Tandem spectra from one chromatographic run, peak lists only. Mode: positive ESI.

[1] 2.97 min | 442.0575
182.063:100 362.106:30 297.152:13 290.114:10 182.094:8 273.120:8 287.148:7 233.079:7 335.228:7 196.084:6 381.041:6 343.069:6 149.043:6 328.926:6

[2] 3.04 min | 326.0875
326.091:100 291.115:7 311.066:6 209.071:4 149.094:3 143.049:3 210.915:3 297.215:3 250.091:3 223.081:3 233.005:2 259.087:2 315.230:2 246.027:2

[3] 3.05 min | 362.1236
298.156:100 150.091:92 168.102:91 149.070:65 151.099:35 214.053:34 195.023:33 120.081:20 299.157:19 166.086:17 152.101:8 136.074:7 300.148:5 257.125:5

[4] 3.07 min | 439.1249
439.123:100 263.092:14 421.120:11 248.942:6 409.656:5 231.137:5 357.145:5 255.117:5 291.151:4 183.060:4 246.872:4 359.116:4 410.992:4 222.926:3

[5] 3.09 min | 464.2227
464.219:100 297.124:33 288.160:16 412.286:12 298.124:8 319.241:8 430.302:6 137.060:4 391.192:4 337.268:3 343.167:3 320.254:3 413.297:3 76.037:3

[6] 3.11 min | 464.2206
464.221:100 297.123:34 412.283:26 288.159:17 430.299:13 337.253:9 391.177:7 210.122:6 291.153:6 338.252:6 335.241:6 203.073:5 289.112:5 447.239:5

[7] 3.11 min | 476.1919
300.157:100 476.191:61 215.071:57 169.065:22 301.164:17 164.106:14 452.216:14 162.081:11 397.197:10 187.085:9 378.150:9 397.150:9 175.152:9 345.145:8

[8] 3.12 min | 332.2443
332.246:100 145.047:18 85.025:18 273.177:11 190.089:7 225.113:5 76.037:5 149.068:5 223.121:5 198.091:5 226.120:5 275.061:5 298.244:4 182.062:4

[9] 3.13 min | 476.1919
300.159:100 215.073:36 301.160:25 216.075:15 476.188:13 169.065:10 112.076:9 300.111:7 236.857:6 450.956:6 474.582:6 211.116:6 190.949:6 460.530:6

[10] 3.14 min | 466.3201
464.222:100 297.126:26 404.189:20 299.140:16 238.111:14 210.136:14 412.283:14 136.182:13 169.070:12 405.207:11 413.288:11 430.306:11 148.002:10 183.080:10

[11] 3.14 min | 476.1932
300.161:100 476.196:46 215.069:19 301.165:15 112.073:12 169.066:7 302.164:6 187.071:5 358.915:4 142.133:4 275.038:3 259.925:3 439.055:3 95.954:3

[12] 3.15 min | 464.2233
464.218:100 297.125:26 298.122:12 390.172:9 462.249:9 387.029:9 198.109:8 137.058:8 305.131:8 450.201:8 203.071:7 331.156:7 270.101:7 292.343:7

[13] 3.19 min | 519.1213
328.112:100 519.120:30 329.114:25 328.228:15 282.120:9 280.108:8 297.147:8 330.121:7 345.147:5 334.995:5 417.161:4 251.047:4 103.037:4 134.046:4

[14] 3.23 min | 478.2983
478.296:100 380.328:22 382.344:15 300.162:13 398.334:10 149.071:9 437.995:8 304.199:8 418.940:8 443.666:7 143.071:7 303.193:7 431.171:6 365.233:6

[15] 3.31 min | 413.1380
142.939:100 307.151:17 283.238:12 336.959:8 154.007:8 179.102:8 301.176:8 157.087:8 351.031:8 214.164:7 261.129:7 304.943:7 201.115:7 132.012:6

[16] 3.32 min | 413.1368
142.939:100 413.136:20 160.951:18 152.981:12 295.229:10 336.083:10 131.084:10 201.104:10 158.078:9 341.160:9 85.064:9 155.995:9 266.142:9 347.204:9

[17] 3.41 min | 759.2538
519.155:100 537.164:35 475.163:27 520.157:23 235.065:21 431.172:19 253.075:18 315.076:12 538.167:12 271.085:11 297.065:11 285.071:10 279.054:9 476.168:7

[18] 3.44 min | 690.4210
414.300:100 432.313:36 415.304:19 450.321:11 181.084:8 339.271:8 147.114:6 433.314:6 515.329:6 321.253:6 515.834:5 215.185:5 413.053:5 395.045:5

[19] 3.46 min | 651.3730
651.376:100 475.342:64 648.346:30 649.345:26 476.346:17 617.277:15 299.144:12 649.242:12 580.048:11 597.139:11 476.258:10 472.305:10 385.091:9 569.239:9

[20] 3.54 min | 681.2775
299.140:100 429.169:28 649.247:21 121.100:14 664.198:12 448.209:12 471.322:11 289.090:11 650.200:11 507.298:10 284.114:10 245.092:9 538.201:9 620.050:9

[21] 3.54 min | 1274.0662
1271.608:100 1224.329:75 1223.255:67 674.392:63 642.003:61 1268.402:59 1085.644:55 855.425:53 281.176:49 1248.733:49 1247.323:47 1268.486:47 429.252:46 799.382:46

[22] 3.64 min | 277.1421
277.142:100 265.112:5 198.101:5 202.033:5 203.174:4 274.876:4 133.102:4 181.055:4 275.279:4 199.065:3 224.001:3

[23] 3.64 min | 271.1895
271.188:100 253.183:9 201.047:8 226.162:7 236.126:7 183.148:6 195.142:5 255.155:5 255.138:4 147.073:4 204.915:3

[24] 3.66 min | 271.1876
271.189:100 201.061:36 249.108:14 266.977:14 147.080:11 109.100:11 195.135:11 215.183:11 237.958:9 135.043:9 151.153:8 267.089:8 252.164:6 264.994:6

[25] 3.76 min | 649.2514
299.139:100 649.251:49 300.148:42 428.161:23 286.124:13 511.105:12 195.160:11 505.494:11 647.240:10 451.136:10 542.174:9 257.172:8 381.197:8 395.154:8

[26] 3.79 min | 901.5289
463.232:100 287.201:39 464.233:19 288.204:14 509.238:13 191.109:10 531.237:9 767.379:9 205.121:9 466.238:9 465.242:8 363.142:8 786.068:7 137.130:6

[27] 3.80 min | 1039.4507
531.224:100 532.219:37 494.281:9 533.229:9 776.039:9 728.635:8 488.273:7 527.258:7 587.181:7 355.194:7 735.354:7 964.121:7 528.097:6 1023.515:6

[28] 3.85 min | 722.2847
299.141:100 418.144:54 704.279:48 419.142:26 406.148:16 271.143:15 579.065:14 283.185:14 300.136:14 295.060:13 331.110:12 406.112:12 257.280:11 417.155:11

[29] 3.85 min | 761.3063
475.170:100 299.138:73 476.179:44 300.143:20 241.139:16 513.807:11 194.099:11 627.359:11 477.117:10 583.900:10 80.949:9 715.327:9 592.200:9 220.205:8

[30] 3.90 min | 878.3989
308.127:100 593.265:23 309.130:12 594.267:9 326.139:6 327.140:3 310.135:2

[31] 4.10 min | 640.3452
337.274:100 556.302:77 640.349:48 557.311:37 605.327:36 622.341:35 338.286:24 206.102:23 604.315:20 449.288:19 624.362:18 421.376:17 479.289:16 141.071:15

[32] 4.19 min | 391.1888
391.190:100 302.027:11 355.227:11 154.940:10 389.250:9 350.119:9 353.168:8 148.034:8 367.165:8 385.187:8 337.200:6 308.346:6 235.113:6 368.186:6

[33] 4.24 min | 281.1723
281.174:100 189.133:10 153.121:10 235.168:10 131.084:9 222.229:9 151.147:9 175.148:8 123.989:8 109.099:8 90.975:7 263.234:7 193.118:6 217.196:6

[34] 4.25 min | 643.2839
643.282:100 339.290:19 463.213:15 173.050:13 383.254:12 270.206:12 464.217:11 608.115:11 379.124:10 358.053:10 584.643:10 385.140:10 455.335:10 463.332:10

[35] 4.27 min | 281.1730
281.170:100 265.151:18 223.136:17 199.011:11 263.243:10 247.182:10 165.165:9 265.132:9 219.120:7 239.135:7 211.098:6 268.790:6 81.070:6 279.153:5

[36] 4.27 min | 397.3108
145.104:100 159.116:75 81.070:66 379.316:60 173.135:57 266.218:55 185.132:50 263.200:50 289.217:50 243.972:45 347.210:45 97.096:44 262.253:41 133.103:40

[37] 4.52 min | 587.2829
299.140:100 301.161:35 300.149:27 464.220:20 308.118:13 271.150:12 180.095:12 297.128:12 587.285:12 393.908:11 224.096:11 313.255:11 472.687:11 261.070:11

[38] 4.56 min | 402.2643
402.269:100 201.111:16 300.274:15 175.157:15 288.965:13 130.067:12 241.205:12 315.825:11 335.190:11 353.180:11 392.747:11 158.092:10 250.164:10 369.114:9

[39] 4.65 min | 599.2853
313.156:100 314.157:35 299.140:21 289.050:13 266.261:11 191.030:10 582.416:10 339.282:9 192.129:8 80.946:8 397.241:8 427.166:8 557.046:8 243.111:8

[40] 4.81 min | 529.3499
529.349:100 307.192:42 289.175:25 375.257:16 308.195:12 198.102:9 428.378:9 421.991:8 249.113:8 321.234:8 290.184:8 281.216:7 381.238:7 395.245:7

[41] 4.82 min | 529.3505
529.354:100 307.188:63 289.178:16 526.322:16 290.187:14 343.227:13 527.330:12 527.629:11 223.165:11 359.218:11 121.030:10 209.120:10 339.192:10 131.086:10

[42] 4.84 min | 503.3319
503.338:100 279.235:18 501.310:12 501.405:9 289.179:7 483.300:7 485.300:7 359.221:7 311.276:6 479.068:6 319.237:6 442.297:6 213.161:6 336.315:6

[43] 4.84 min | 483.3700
151.112:100 463.341:96 279.235:75 317.253:75 411.326:70 412.332:69 467.358:66 303.220:64 303.265:63 95.088:59 337.249:57 455.354:56 166.136:55 356.166:53

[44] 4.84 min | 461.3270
461.327:100 445.335:46 427.320:35 459.310:27 399.316:24 361.285:23 243.211:18 447.348:17 255.229:16 411.349:15 321.262:14 83.047:13 147.024:13 309.137:13

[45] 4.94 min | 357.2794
357.276:100 355.288:23 109.102:21 215.178:21 247.170:20 263.200:16 315.272:16 252.949:14 151.113:13 83.083:13 207.160:12 338.346:12 355.245:12 175.153:12

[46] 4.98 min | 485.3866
449.361:100 413.344:92 423.360:87 383.283:82 431.355:72 465.351:72 482.352:65 151.154:60 291.236:60 429.331:60 406.338:54 388.337:54 245.230:52 483.343:52

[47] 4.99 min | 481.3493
481.352:100 479.367:35 339.253:30 423.350:13 431.351:10 340.253:9 299.262:8 461.340:7 467.385:7 263.236:7 319.262:6 345.273:6 321.243:6 128.061:6

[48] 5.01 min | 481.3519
481.350:100 339.249:14 449.372:9 423.349:8 95.047:8 277.215:7 465.361:7 429.340:6 478.356:5 223.167:5 317.270:5 331.046:5 183.102:4 405.350:4

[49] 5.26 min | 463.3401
463.341:100 183.100:69 461.329:22 239.165:15 303.232:14 209.117:10 247.170:9 275.202:8 233.223:7 304.239:7 294.207:6 229.143:6 238.151:5 219.142:5

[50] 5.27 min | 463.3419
183.097:100 413.339:35 303.228:30 447.348:29 209.113:27 461.321:22 183.021:19 401.350:17 445.324:16 265.217:15 263.255:15 307.266:15 295.248:14 297.258:12

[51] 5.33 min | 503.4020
501.380:100 465.309:64 241.036:53 253.046:48 500.383:48 81.073:47 121.101:44 147.118:39 184.003:39 415.366:39 467.387:39 471.372:37 177.090:36 327.229:36

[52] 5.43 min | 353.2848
353.284:100 331.305:23 313.288:13 113.080:10 351.226:8 85.045:7 137.137:7 81.072:6 95.084:6 331.179:6 103.056:6 338.319:5 75.025:5 168.038:5

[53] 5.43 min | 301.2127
301.211:100 258.250:15 276.266:8 85.101:7 95.083:4 299.186:4 240.246:3 151.146:3 141.087:3 257.251:3 260.246:2 299.312:2 258.210:2

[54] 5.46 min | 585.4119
361.233:100 585.412:52 362.236:23 299.139:7 300.146:4 363.239:4 583.389:3 583.266:3

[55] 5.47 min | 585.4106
361.234:100 585.413:71 299.139:23 362.236:22 305.242:7 583.402:5 363.245:5 300.137:4 583.254:4 339.255:3 565.389:2

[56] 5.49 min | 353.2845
331.297:100 313.287:73 268.046:31 113.076:30 182.964:30 332.305:27 139.112:27 133.083:23 111.081:23 149.097:22 118.073:22 122.039:22 131.086:22 126.097:21

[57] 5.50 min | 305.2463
305.250:100 167.994:13 170.069:9 260.063:7 289.119:7 290.075:7 203.871:4 158.114:3

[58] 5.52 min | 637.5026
635.479:100 637.497:60 634.470:47 412.189:20 635.425:12 590.359:12 633.468:11 277.138:10 598.363:10 305.247:10 279.233:9 357.203:9 119.956:9 283.261:9

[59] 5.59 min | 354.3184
331.302:100 313.297:17 332.301:12 265.248:12 209.193:11 253.288:11 153.125:10 97.102:10 272.909:10 257.229:10 159.125:9 245.229:9 85.099:8 163.149:8

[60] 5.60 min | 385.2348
383.331:100 311.147:91 90.975:80 383.281:72 296.147:59 198.064:54 315.220:54 137.057:50 368.396:50 383.165:43 383.218:39 370.173:35

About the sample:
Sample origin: Homo sapiens
Mass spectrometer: maXis
Study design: Human blood plasma was collected over time after a dose of probe drugs (omeprazole, dextromethorphan, caffeine, midazolam) before and after antibiotic treatment to test how the gut microbiome affects drug metabolism. The data also serve to test ion identity networking.
Preparation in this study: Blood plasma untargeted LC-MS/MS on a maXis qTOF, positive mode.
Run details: clinical group: after antibiotics; time: 120 min after dosing; material: blood plasma; method: LC-MS/MS positive mode maXis; treatment: probe drugs (omeprazole, dextromethorphan, caffeine, midazolam)
Data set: INN - Drug Metabolism Blood
Tags: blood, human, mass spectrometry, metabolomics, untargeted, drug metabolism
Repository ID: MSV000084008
